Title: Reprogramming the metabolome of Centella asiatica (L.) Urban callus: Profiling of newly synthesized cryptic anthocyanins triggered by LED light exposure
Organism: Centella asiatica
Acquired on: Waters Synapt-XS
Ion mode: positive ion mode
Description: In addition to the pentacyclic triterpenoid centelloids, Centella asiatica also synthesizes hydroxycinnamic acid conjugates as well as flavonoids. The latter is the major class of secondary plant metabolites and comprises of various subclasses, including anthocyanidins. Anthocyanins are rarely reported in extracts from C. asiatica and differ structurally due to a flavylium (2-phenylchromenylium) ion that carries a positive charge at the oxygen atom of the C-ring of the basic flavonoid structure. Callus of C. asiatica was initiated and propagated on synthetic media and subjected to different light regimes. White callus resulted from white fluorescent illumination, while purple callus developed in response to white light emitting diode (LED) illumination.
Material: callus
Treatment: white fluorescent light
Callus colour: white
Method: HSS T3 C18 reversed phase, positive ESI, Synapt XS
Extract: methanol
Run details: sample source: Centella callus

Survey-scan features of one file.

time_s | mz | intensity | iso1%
648 | 280.123 | 2.6e2 | -
649 | 369.131 | 2.3e2 | -
649 | 327.247 | 1.9e2 | -
649 | 343.150 | 2.3e2 | -
649 | 601.330 | 2.0e2 | -
649 | 527.202 | 3.8e2 | -
649 | 187.143 | 2.7e2 | -
650 | 654.204 | 1.9e2 | -
650 | 1284.393 | 2.7e2 | 40
650 | 1283.438 | 4.6e2 | 64
650 | 401.196 | 3.1e2 | -
650 | 614.232 | 2.6e2 | -
651 | 195.085 | 4.4e2 | -
651 | 1283.408 | 3.7e2 | -
651 | 669.305 | 3.3e2 | -
651 | 455.163 | 2.1e2 | -
651 | 535.148 | 2.1e2 | -
651 | 354.310 | 2.5e2 | -
651 | 1278.443 | 2.0e2 | -
651 | 1278.489 | 1.9e2 | 59
652 | 195.080 | 2.6e2 | -
652 | 587.230 | 5.4e2 | 40
652 | 632.221 | 2.9e2 | -
652 | 685.454 | 2.2e2 | -
652 | 541.282 | 6.4e2 | 30
652 | 680.502 | 3.4e2 | 28
653 | 541.275 | 6.4e2 | 29
653 | 199.196 | 2.4e2 | -
653 | 280.130 | 2.2e2 | -
653 | 615.308 | 2.1e2 | -
653 | 567.198 | 3.2e2 | -
654 | 639.292 | 2.6e2 | -
654 | 187.145 | 2.4e2 | -
655 | 187.142 | 2.8e2 | -
655 | 224.148 | 2.8e2 | -
655 | 280.122 | 2.2e2 | -
655 | 613.282 | 2.2e2 | -
656 | 601.334 | 1.9e2 | 35
656 | 321.141 | 3.4e2 | -
656 | 428.300 | 2.2e2 | -
657 | 482.267 | 3.1e2 | 39
657 | 460.298 | 5.7e2 | -
657 | 482.285 | 3.2e2 | -
657 | 200.009 | 2.2e2 | -
657 | 359.270 | 2.1e2 | -
658 | 215.186 | 3.7e2 | -
658 | 341.158 | 1.9e2 | -
658 | 194.140 | 2.1e2 | -
658 | 437.143 | 2.0e2 | -
658 | 187.146 | 2.8e2 | -
659 | 615.325 | 4.0e2 | 33
659 | 615.313 | 3.0e2 | 26
659 | 224.150 | 3.8e2 | -
659 | 280.124 | 3.1e2 | -
659 | 615.336 | 2.1e2 | 49
659 | 200.003 | 2.1e2 | -
660 | 535.161 | 2.3e2 | -
660 | 331.235 | 1.9e2 | -
660 | 280.121 | 2.6e2 | -
660 | 523.160 | 2.2e2 | -
661 | 837.400 | 3.3e2 | -
661 | 495.171 | 4.3e2 | 29
661 | 837.413 | 2.6e2 | 48
661 | 229.163 | 2.0e2 | -
661 | 837.431 | 2.8e2 | -
661 | 601.337 | 3.6e2 | 36
661 | 280.129 | 2.9e2 | -
661 | 187.143 | 2.8e2 | -
662 | 632.224 | 3.2e2 | 34
662 | 579.359 | 3.2e2 | 38
662 | 545.210 | 3.1e2 | 39
662 | 545.224 | 3.0e2 | -
662 | 632.250 | 2.2e2 | -
662 | 724.533 | 2.2e2 | 53
662 | 579.349 | 3.0e2 | 37
662 | 535.149 | 2.3e2 | -
662 | 455.166 | 1.9e2 | -
662 | 613.206 | 1.9e2 | -
663 | 654.217 | 2.6e2 | -
663 | 280.121 | 2.5e2 | -
663 | 199.197 | 2.2e2 | -
663 | 359.273 | 2.1e2 | -
664 | 194.140 | 2.0e2 | -
664 | 419.210 | 2.5e2 | -
664 | 229.159 | 2.2e2 | -
664 | 336.035 | 3.2e2 | -
664 | 224.149 | 3.0e2 | -
665 | 338.033 | 2.1e2 | -
665 | 535.160 | 2.1e2 | -
665 | 354.315 | 3.4e2 | -
665 | 896.426 | 2.5e2 | -
666 | 200.007 | 2.5e2 | -
666 | 895.417 | 3.6e2 | -
667 | 895.401 | 4.4e2 | -
667 | 388.221 | 5.4e2 | -
667 | 895.436 | 4.5e2 | -
667 | 200.005 | 2.4e2 | -
667 | 158.110 | 2.1e2 | -
668 | 376.270 | 2.0e2 | -
668 | 200.007 | 2.4e2 | -
668 | 174.144 | 2.4e2 | -
668 | 280.124 | 2.4e2 | -
668 | 837.429 | 2.3e2 | -
668 | 631.263 | 2.0e2 | -
668 | 420.201 | 2.2e2 | -
668 | 535.152 | 2.0e2 | -
668 | 227.114 | 2.0e2 | -
668 | 601.339 | 1.9e2 | -
669 | 837.411 | 2.8e2 | -
670 | 280.124 | 2.4e2 | -
670 | 419.135 | 5.1e2 | -
670 | 616.229 | 2.0e2 | -
671 | 158.110 | 2.2e2 | -
671 | 249.135 | 5.8e2 | -
671 | 836.400 | 5.8e2 | -
671 | 229.161 | 2.2e2 | -
671 | 194.134 | 2.1e2 | -
671 | 611.362 | 2.7e2 | -
671 | 585.286 | 2.4e2 | 48
671 | 597.299 | 2.3e2 | -
672 | 224.148 | 2.8e2 | -
672 | 199.198 | 2.4e2 | -
672 | 611.351 | 4.1e2 | 33
672 | 601.334 | 4.3e2 | -
673 | 616.329 | 3.0e2 | 30
673 | 579.358 | 2.3e2 | -
674 | 610.361 | 3.2e2 | -
674 | 575.326 | 2.5e2 | -
674 | 667.435 | 4.0e2 | -
674 | 405.120 | 2.7e2 | -
675 | 187.143 | 2.6e2 | -
675 | 354.317 | 4.1e2 | -
675 | 171.166 | 3.7e2 | -
676 | 667.424 | 4.4e2 | 47
676 | 481.157 | 2.4e2 | -
677 | 865.394 | 2.6e2 | 54
677 | 865.409 | 3.3e2 | 42
677 | 280.120 | 3.2e2 | -
677 | 444.297 | 2.9e2 | -
677 | 444.311 | 2.1e2 | -
677 | 359.272 | 2.0e2 | -
678 | 224.151 | 3.5e2 | -
678 | 439.814 | 2.5e2 | -
679 | 835.379 | 4.2e2 | -
679 | 419.207 | 2.6e2 | -
679 | 835.416 | 3.2e2 | -
679 | 439.806 | 2.2e2 | 48
679 | 174.146 | 1.9e2 | -
679 | 1061.511 | 2.6e2 | -
679 | 199.200 | 2.4e2 | -
680 | 199.196 | 2.3e2 | -
680 | 280.125 | 2.9e2 | -
681 | 200.004 | 2.2e2 | -
681 | 187.144 | 2.8e2 | -
682 | 194.133 | 2.0e2 | -
683 | 667.423 | 2.0e2 | -
683 | 667.411 | 2.0e2 | -
683 | 601.342 | 3.1e2 | -
683 | 442.314 | 2.1e2 | -
684 | 461.819 | 2.2e2 | -
684 | 601.334 | 2.6e2 | -
685 | 667.426 | 2.0e2 | -
686 | 535.165 | 2.1e2 | -
686 | 165.129 | 2.3e2 | -
686 | 359.276 | 1.9e2 | -
687 | 229.162 | 2.4e2 | -
687 | 1061.489 | 2.1e2 | -
687 | 527.338 | 2.4e2 | -
687 | 527.329 | 2.7e2 | -
687 | 545.343 | 2.0e2 | -
687 | 171.165 | 4.6e2 | -
687 | 354.317 | 3.0e2 | -
687 | 224.146 | 2.8e2 | -
687 | 359.267 | 2.2e2 | -
688 | 199.195 | 2.1e2 | -
688 | 481.363 | 2.0e2 | -
688 | 174.143 | 2.4e2 | -
688 | 483.835 | 1.9e2 | -
689 | 229.165 | 2.2e2 | -
690 | 342.139 | 2.8e2 | -
690 | 342.132 | 3.1e2 | -
693 | 545.352 | 2.4e2 | 28
693 | 468.303 | 2.0e2 | -
693 | 446.306 | 1.9e2 | -
693 | 446.321 | 3.4e2 | -
693 | 354.316 | 3.2e2 | 32
693 | 280.122 | 3.0e2 | -
693 | 194.134 | 2.0e2 | -
694 | 224.147 | 3.0e2 | -
694 | 359.276 | 2.0e2 | -
695 | 171.165 | 4.7e2 | -
695 | 354.312 | 3.2e2 | -
696 | 199.198 | 1.9e2 | -
698 | 194.136 | 2.5e2 | -
698 | 545.343 | 3.1e2 | 51
699 | 224.155 | 2.0e2 | -
699 | 199.196 | 2.7e2 | -
700 | 359.268 | 2.1e2 | -
700 | 170.111 | 1.9e2 | -
700 | 354.317 | 3.6e2 | 34
